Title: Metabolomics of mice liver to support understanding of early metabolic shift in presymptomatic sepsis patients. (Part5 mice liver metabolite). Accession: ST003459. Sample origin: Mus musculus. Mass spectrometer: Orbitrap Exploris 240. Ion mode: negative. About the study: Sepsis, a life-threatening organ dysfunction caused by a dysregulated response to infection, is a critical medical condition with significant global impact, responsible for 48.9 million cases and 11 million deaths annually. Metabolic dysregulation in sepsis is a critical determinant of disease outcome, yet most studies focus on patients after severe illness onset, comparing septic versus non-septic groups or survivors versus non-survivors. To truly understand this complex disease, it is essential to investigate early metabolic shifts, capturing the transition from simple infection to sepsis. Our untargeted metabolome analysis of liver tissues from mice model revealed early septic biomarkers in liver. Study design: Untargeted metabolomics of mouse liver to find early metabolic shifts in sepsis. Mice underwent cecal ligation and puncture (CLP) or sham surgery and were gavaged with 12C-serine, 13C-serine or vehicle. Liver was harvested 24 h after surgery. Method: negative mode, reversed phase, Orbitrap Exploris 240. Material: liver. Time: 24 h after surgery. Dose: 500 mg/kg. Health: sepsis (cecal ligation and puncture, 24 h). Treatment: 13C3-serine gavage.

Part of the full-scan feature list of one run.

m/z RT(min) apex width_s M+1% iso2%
141.936 1.15 5.1e5 5 - -
189.940 1.15 5.1e5 6 - -
103.004 1.15 4.2e5 3 - -
191.067 1.15 4.0e5 3 - -
229.012 1.16 6.1e5 3 - -
324.094 1.17 2.0e6 3 13 3
195.051 1.18 3.7e7 3 14 3
145.062 1.18 7.0e6 3 6 -
177.040 1.18 7.2e5 3 17 -
127.051 1.18 5.1e5 3 - -
198.061 1.18 4.2e5 3 - -
118.051 1.20 2.6e6 3 5 -
74.025 1.20 4.6e5 3 - -
89.024 1.21 3.2e6 2 9 -
219.062 1.21 1.9e6 3 10 -
175.072 1.21 1.9e6 3 8 -
173.104 1.21 8.8e5 3 6 -
124.991 1.21 6.7e5 3 - -
202.084 1.21 5.7e5 3 22 -
298.114 1.21 4.5e5 3 - -
146.046 1.22 2.5e7 3 7 1
165.041 1.22 1.0e7 4 6 1
245.043 1.22 2.7e6 3 8 -
383.100 1.22 2.1e6 3 22 7
128.035 1.22 1.8e6 3 7 -
113.024 1.22 1.6e6 3 11 -
101.024 1.22 1.5e6 3 8 -
291.049 1.22 1.1e6 3 8 -
151.077 1.22 8.1e5 3 - -
102.056 1.22 8.0e5 3 - -
302.101 1.22 7.3e5 3 - -
189.052 1.22 6.2e5 3 - -
382.104 1.22 5.3e5 3 - -
179.056 1.23 1.2e7 4 11 2
367.105 1.23 6.8e6 3 21 7
94.981 1.23 3.1e6 3 - -
225.062 1.23 2.5e6 4 10 2
353.090 1.23 2.5e6 3 16 -
119.035 1.23 2.1e6 4 7 -
71.014 1.23 2.1e6 4 4 -
366.109 1.23 2.0e6 3 - -
161.046 1.23 1.4e6 4 9 -
143.035 1.23 7.8e5 4 14 -
352.093 1.23 7.3e5 3 - -
547.170 1.23 7.2e5 3 44 -
319.984 1.23 6.2e5 3 17 -
152.996 1.23 5.0e5 3 - -
246.073 1.23 4.4e5 3 - -
215.033 1.24 1.7e7 4 11 32
205.083 1.24 1.7e6 3 - -
232.094 1.24 1.5e6 4 11 -
126.905 1.24 1.2e6 3 - -
224.804 1.24 7.3e5 3 - -
226.801 1.24 5.3e5 3 - -
139.985 1.25 5.4e5 3 12 -
112.986 1.26 4.1e6 11 2 -
68.996 1.26 1.1e6 11 - -
203.067 1.27 2.0e6 3 7 -
293.049 1.27 9.1e5 5 13 -
155.874 1.28 1.4e6 4 - -
157.872 1.28 1.0e6 3 - -
164.039 1.30 4.7e5 3 - -
303.921 1.31 5.1e5 3 12 62
162.839 1.32 6.7e5 9 - -
244.142 1.32 4.9e5 3 11 -
256.060 1.33 7.0e6 3 13 32
220.083 1.33 5.6e5 3 15 -
119.035 1.33 4.0e5 4 - -
185.022 1.34 8.9e6 3 5 1
406.112 1.34 2.7e6 3 18 7
334.076 1.34 2.3e6 3 15 4
273.911 1.34 7.6e5 5 - -
309.887 1.34 7.3e5 3 - -
283.079 1.34 6.6e5 3 13 4
311.884 1.34 4.5e5 3 - -
110.985 1.34 4.0e5 3 - -
152.002 1.35 8.0e5 3 - -
157.037 1.36 1.9e6 3 8 -
68.996 1.37 1.2e6 11 1 -
189.088 1.38 1.7e6 3 8 -
206.103 1.40 7.8e5 3 8 -
146.082 1.40 4.9e5 3 - -
160.842 1.41 6.6e5 9 3 -
261.073 1.41 5.2e5 3 12 -
225.897 1.43 5.6e5 4 - -
215.869 1.43 4.2e5 3 - -
135.902 1.43 4.2e5 4 - -
125.873 1.43 4.1e5 3 - -
256.059 1.46 2.6e6 3 12 30
160.062 1.46 2.0e6 3 6 -
334.076 1.46 1.9e6 3 17 4
159.078 1.46 8.5e5 3 - -
219.099 1.46 5.9e5 3 - -
328.037 1.47 4.1e5 2 - -
344.947 1.51 8.8e5 3 15 66
273.911 1.51 5.1e5 3 - -
354.976 1.51 4.3e5 3 18 30
135.902 1.52 1.1e6 3 - -
215.869 1.52 9.8e5 3 2 64
125.873 1.52 8.6e5 3 - -
178.978 1.52 7.7e5 20 - -
206.973 1.52 7.1e5 21 5 -
225.897 1.53 1.3e6 4 3 31
207.931 1.53 5.4e5 6 - -
100.934 1.53 4.6e5 3 - -
231.932 1.54 3.7e6 3 - -
187.942 1.54 2.9e6 3 - -
88.040 1.54 1.8e6 2 - -
235.926 1.54 1.5e6 6 5 -
425.081 1.54 1.5e6 2 41 -
145.931 1.54 1.2e6 6 - -
427.088 1.54 9.9e5 2 - -
189.088 1.54 7.9e5 3 - -
428.092 1.54 6.7e5 2 - -
130.062 1.54 5.6e5 3 - -
198.936 1.54 5.0e5 28 - -
160.062 1.54 4.8e5 2 - -
216.099 1.54 4.4e5 3 - -
232.931 1.54 4.0e5 3 - -
243.028 1.54 4.0e5 2 - -
274.105 1.55 7.5e5 2 - -
166.018 1.58 5.8e5 4 5 5
133.014 1.60 1.1e7 3 7 1
115.004 1.60 1.4e6 3 6 -
275.089 1.62 7.5e5 4 10 -
68.996 1.62 5.4e5 4 - -
207.837 1.68 4.7e5 11 - -
215.868 1.70 1.4e6 11 2 65
125.873 1.70 1.2e6 11 3 64
205.840 1.70 4.9e5 11 - -
197.902 1.70 4.3e5 11 - -
134.865 1.76 4.3e5 6 - -
132.868 1.77 5.1e5 6 - -
225.897 1.79 1.6e6 11 3 32
135.902 1.79 1.3e6 11 1 31
145.931 1.81 1.8e6 18 2 1
332.068 1.83 3.1e6 3 13 2
260.994 1.83 1.3e6 3 - -
68.996 1.83 8.3e5 15 - -
217.004 1.83 6.6e5 3 - -
378.073 1.83 6.5e5 3 - -
288.078 1.83 6.3e5 3 - -
262.003 1.83 4.7e5 3 - -
361.136 1.83 4.3e5 3 - -
235.926 1.87 1.8e6 7 5 -
125.873 1.87 8.5e5 6 - -
217.866 1.87 6.6e5 6 2 15
127.870 1.87 5.1e5 6 - -
227.894 1.87 4.6e5 6 - -
225.897 1.88 1.6e6 6 - -
215.869 1.88 1.0e6 6 - -
207.931 1.88 5.7e5 19 - -
203.104 1.91 8.9e5 3 9 -
178.978 1.92 9.2e5 27 - -
206.973 1.92 8.4e5 26 - -
160.842 1.93 4.3e5 5 4 104
68.996 1.95 1.1e6 7 1 -
317.937 1.96 4.0e6 3 12 61
327.965 1.96 2.0e6 4 13 30
337.994 1.96 1.4e6 3 14 4
353.913 1.98 5.7e5 3 11 89
225.897 2.03 1.4e6 6 2 33
215.869 2.03 1.4e6 4 2 61
125.873 2.03 1.3e6 5 2 61
135.902 2.03 1.1e6 6 1 30
207.837 2.03 5.4e5 5 - -
205.840 2.03 5.0e5 4 - -
68.996 2.06 6.3e5 4 - -
187.072 2.06 5.0e5 4 10 -
89.024 2.09 2.4e7 3 6 1
231.967 2.09 2.3e6 5 7 3
187.042 2.09 2.1e6 3 11 2
186.045 2.09 5.3e5 3 - -
243.968 2.11 1.5e6 4 9 3
231.099 2.11 9.6e5 4 10 -
217.119 2.20 7.8e5 4 8 -
100.934 2.25 4.1e5 7 - -
292.966 2.33 8.5e5 4 - -
68.996 2.33 5.6e5 5 - -
396.012 2.33 4.5e5 4 - -
132.868 2.45 4.3e5 8 - -
178.978 2.46 8.1e5 89 - -
68.996 2.47 5.5e5 6 - -
111.020 2.49 7.5e5 4 6 -
215.868 2.53 1.9e6 9 2 63
125.873 2.53 1.6e6 9 3 63
100.934 2.53 8.3e5 3 - -
207.837 2.53 7.2e5 9 2 34
205.840 2.53 7.0e5 9 - -
129.936 2.53 4.2e5 6 - -
137.899 2.58 4.7e5 29 - -
128.035 2.62 1.9e6 4 8 -
272.958 2.62 6.3e5 5 9 3
132.868 2.62 4.5e5 7 - -
345.966 2.62 4.0e5 4 23 33
134.865 2.62 4.0e5 8 - -
252.900 2.63 1.5e6 4 6 61
262.929 2.63 1.2e6 5 9 31
288.877 2.63 6.8e5 5 9 103
258.182 2.71 5.7e5 5 12 -
137.899 2.79 5.3e5 17 - -
125.873 2.80 1.5e6 40 - -
127.870 2.80 1.0e6 39 - -
287.926 2.85 9.6e5 5 8 59
297.955 2.85 5.0e5 5 10 28
245.114 3.04 8.2e5 5 11 -
68.996 3.05 4.0e5 16 - -
187.109 3.08 8.4e5 5 9 -
137.899 3.12 5.3e5 21 - -
125.873 3.34 1.5e6 6 - -
135.902 3.45 1.9e6 85 - -
125.873 3.45 1.6e6 8 3 65
197.902 3.45 5.8e5 57 - -
125.873 3.54 1.4e6 5 - -
68.996 3.60 4.6e5 8 - -
132.868 3.60 4.1e5 4 - -
188.056 3.61 3.9e6 4 12 2
312.921 3.62 5.8e5 5 12 63
244.130 3.77 4.8e5 5 10 -
275.010 3.83 8.0e5 4 - -
68.996 3.83 5.2e5 7 - -
207.931 3.99 8.4e5 120 - -
285.073 4.02 9.7e5 5 - -
68.996 4.03 5.7e5 7 - -
215.868 4.09 1.7e6 7 - -
125.873 4.09 1.5e6 7 2 63
217.866 4.09 1.1e6 7 - -
235.926 4.13 2.5e6 119 - -
225.897 4.13 2.5e6 32 - -
135.902 4.13 2.0e6 28 3 30
227.894 4.13 7.8e5 32 - -
145.931 4.15 3.0e6 41 2 -
68.996 4.15 6.9e5 3 - -
275.010 4.17 2.2e6 6 - -
474.092 4.17 4.9e5 6 20 -
360.099 4.18 5.5e6 5 15 2
406.104 4.18 2.3e6 5 18 3
491.194 4.18 1.2e6 4 22 5
231.020 4.18 1.0e6 5 4 -
316.109 4.18 1.0e6 5 14 2
276.018 4.18 9.5e5 5 9 5
445.188 4.18 6.3e5 4 21 4
265.989 4.18 4.6e5 5 10 37
68.996 4.24 7.9e5 10 - -
217.119 4.25 9.9e5 4 13 -
135.031 4.27 3.1e6 3 11 3
286.189 4.30 4.4e5 3 11 -
225.897 4.32 1.7e6 10 3 30
215.869 4.32 1.1e6 7 - -
125.873 4.32 9.7e5 6 2 64
217.866 4.32 7.3e5 6 - -
217.119 4.40 2.9e6 3 12 2
68.996 4.40 1.1e6 18 - -
180.067 4.40 4.9e5 4 - -
324.989 4.41 4.3e5 4 - -
286.188 4.44 1.2e6 3 13 -
219.081 4.46 4.8e5 3 9 -
206.973 4.47 7.5e5 18 - -
215.868 4.47 6.0e5 5 - -
125.873 4.47 5.5e5 5 3 59
217.866 4.47 4.2e5 5 - -
613.152 4.50 2.9e6 3 - -
611.145 4.50 2.3e6 3 63 -
614.155 4.50 2.0e6 3 - -
231.932 4.50 1.7e6 5 - -
615.158 4.50 1.6e6 3 - -
187.942 4.50 1.4e6 4 - -
616.162 4.50 1.2e6 3 44 29
277.086 4.50 9.7e5 2 - -
191.020 4.50 6.1e5 2 6 -
103.040 4.52 7.6e5 3 4 -
245.114 4.55 2.3e6 3 11 1
265.019 4.55 5.6e5 3 11 -
151.026 4.56 8.1e6 3 10 3
135.902 4.56 6.0e5 4 - -
225.897 4.57 7.4e5 4 - -
258.146 4.58 8.0e5 3 - -
281.114 4.59 4.1e5 3 - -
243.062 4.61 2.8e7 3 10 1
279.039 4.61 1.5e7 3 11 31
357.055 4.61 1.2e7 3 14 3
112.986 4.61 7.3e6 4 2 -
289.068 4.61 3.9e6 3 13 -
306.058 4.61 2.7e6 3 10 -
367.927 4.61 1.8e6 4 12 62
231.135 4.61 1.6e6 3 11 -
387.985 4.61 1.5e6 4 14 3
475.205 4.61 1.1e6 3 - -
200.056 4.61 9.5e5 3 6 -
342.987 4.61 8.3e5 3 - -
540.044 4.61 6.4e5 3 26 -
202.079 4.61 6.1e5 3 12 -
111.020 4.61 4.4e5 3 - -
89.024 4.61 4.2e5 36 - -
403.904 4.61 4.1e5 3 13 91
359.031 4.61 4.0e5 3 17 -
132.868 4.62 5.7e5 17 - -
219.081 4.62 4.9e5 3 9 -
347.109 4.62 4.4e5 3 - -
134.865 4.62 4.2e5 18 - -
377.956 4.63 1.0e6 5 12 28
245.114 4.66 1.9e6 3 12 -
258.146 4.67 2.5e6 3 13 -
336.060 4.67 6.9e5 3 11 -
580.274 4.71 5.0e5 3 30 -
161.045 4.74 9.1e5 3 7 -
249.934 4.74 6.1e5 3 - -
160.842 4.74 5.5e5 14 - -
162.839 4.74 5.3e5 14 3 35
231.135 4.75 3.2e6 3 11 -
356.000 4.75 5.7e5 3 17 60
292.167 4.75 4.2e5 3 14 -
337.044 4.81 2.7e6 3 12 3
225.897 4.89 1.6e6 13 3 30
135.902 4.89 1.3e6 13 2 31
215.869 4.89 1.1e6 11 2 64
125.873 4.89 1.0e6 11 3 64
207.837 4.89 4.1e5 6 - -
259.130 4.93 1.6e6 3 12 -
68.996 4.99 9.0e5 14 1 -
237.088 4.99 7.1e5 3 11 -
201.124 5.01 2.5e6 3 10 -
346.047 5.01 7.1e5 3 15 -
336.018 5.01 6.4e5 3 - -
325.989 5.01 4.2e5 3 - -
286.189 5.02 5.5e5 3 12 -
396.141 5.04 4.5e5 3 16 -
267.074 5.05 3.0e7 3 17 5
381.066 5.05 6.5e6 3 18 6
112.986 5.05 6.3e6 3 2 -
259.130 5.05 6.0e6 3 12 -
535.155 5.05 2.6e6 3 36 15
330.069 5.05 1.6e6 3 18 6
303.050 5.05 1.4e6 3 16 33
68.996 5.05 1.1e6 16 - -
320.173 5.05 7.2e5 3 17 -
270.084 5.05 7.0e5 3 - -
202.079 5.05 5.4e5 3 13 -
413.004 5.05 4.9e5 3 27 16
360.071 5.06 1.9e6 3 15 3
391.938 5.07 4.9e5 5 23 60
201.125 5.13 2.7e6 3 10 -
202.073 5.13 1.4e6 3 9 -
187.109 5.13 8.4e5 3 9 -
346.047 5.13 5.0e5 3 12 -
325.990 5.13 4.4e5 3 - -
336.019 5.14 4.7e5 3 - -
235.082 5.17 5.7e5 3 16 20
182.046 5.18 3.7e6 3 9 -
251.104 5.20 4.3e5 3 14 -
225.897 5.21 9.9e5 15 4 35
125.873 5.21 5.4e5 14 4 64
135.902 5.22 7.8e5 15 1 36
215.869 5.22 6.2e5 14 - -
178.978 5.23 7.6e5 60 - -
187.109 5.24 2.9e6 3 9 -
206.973 5.24 8.3e5 60 - -
332.031 5.24 5.6e5 3 11 -
322.003 5.24 4.7e5 3 11 27
821.907 5.25 6.1e5 3 82 -
251.104 5.30 1.2e6 3 13 -
865.424 5.30 4.9e5 3 96 -
233.097 5.31 5.3e5 3 11 -
215.140 5.32 3.8e6 3 11 -
360.062 5.32 6.1e5 3 16 -
350.034 5.32 5.6e5 3 9 28
283.068 5.34 1.1e7 3 15 4
397.061 5.34 1.4e6 3 17 5
567.145 5.34 4.0e5 3 - -
309.109 5.35 4.1e5 3 15 -
265.119 5.43 9.2e5 3 13 -
316.188 5.45 1.2e6 3 16 -
215.869 5.48 5.8e5 8 3 67
125.873 5.48 5.6e5 9 - -
265.083 5.51 8.7e5 3 14 -
272.125 5.51 5.8e5 3 12 -
217.119 5.51 4.2e5 3 - -
444.168 5.52 3.5e6 3 28 6
490.174 5.52 1.9e6 3 25 5
172.122 5.52 1.7e6 3 9 -
317.045 5.52 1.6e6 4 - -
617.298 5.52 9.3e5 3 - -
318.053 5.52 9.2e5 4 11 5
308.024 5.52 8.3e5 4 12 28
129.019 5.52 5.7e5 3 - -
297.995 5.52 5.5e5 4 9 58
443.162 5.52 4.7e5 3 - -
434.140 5.52 4.3e5 3 - -
558.162 5.52 4.2e5 3 25 -
355.076 5.53 5.1e5 3 14 -
436.118 5.55 1.1e6 3 27 -
482.124 5.55 5.4e5 3 24 -
428.068 5.57 4.7e6 3 40 7
164.072 5.57 2.7e6 3 9 -
231.932 5.57 2.0e6 7 - -
474.074 5.57 2.0e6 3 21 5
593.147 5.57 2.0e6 3 33 6
187.942 5.57 1.6e6 8 - -
68.996 5.57 1.5e6 21 2 -
310.002 5.57 1.2e6 4 12 4
